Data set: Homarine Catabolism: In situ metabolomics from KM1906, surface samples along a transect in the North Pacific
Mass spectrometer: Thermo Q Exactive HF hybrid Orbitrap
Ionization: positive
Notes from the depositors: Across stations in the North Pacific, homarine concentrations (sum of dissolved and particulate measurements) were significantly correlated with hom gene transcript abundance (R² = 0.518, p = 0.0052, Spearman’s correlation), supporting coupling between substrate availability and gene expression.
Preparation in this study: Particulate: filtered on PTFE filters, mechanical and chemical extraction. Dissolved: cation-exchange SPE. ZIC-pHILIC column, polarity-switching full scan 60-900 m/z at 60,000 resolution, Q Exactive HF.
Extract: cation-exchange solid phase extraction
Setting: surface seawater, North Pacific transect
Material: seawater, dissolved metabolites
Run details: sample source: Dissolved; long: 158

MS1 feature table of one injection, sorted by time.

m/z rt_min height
115.076 3.72 1.8e4
60.058 3.73 2.3e4
246.134 3.73 2.2e4
237.077 3.73 1.8e4
181.015 3.73 1.7e4
306.181 3.73 1.5e4
180.029 3.75 3.6e4
324.217 3.75 2.5e4
111.044 3.75 2.3e4
176.054 3.75 2.3e4
233.186 3.75 1.8e4
275.277 3.75 1.6e4
166.050 3.76 1.1e5
217.061 3.76 6.5e4
340.268 3.76 6.5e4
180.066 3.76 2.7e4
256.072 3.76 1.9e4
136.039 3.78 9.9e4
99.068 3.78 6.0e4
159.999 3.78 5.4e4
411.109 3.78 4.3e4
227.299 3.78 2.5e4
84.045 3.78 2.5e4
213.077 3.78 2.3e4
124.112 3.78 2.0e4
316.285 3.78 2.0e4
104.107 3.79 2.3e4
68.050 3.79 2.2e4
190.964 3.79 1.8e4
154.123 3.79 1.6e4
162.066 3.81 7.8e4
119.061 3.81 4.3e4
163.100 3.81 3.5e4
332.186 3.81 3.0e4
281.926 3.81 2.3e4
117.068 3.81 2.2e4
343.154 3.81 2.2e4
179.064 3.81 2.0e4
139.075 3.81 1.8e4
537.166 3.81 1.5e4
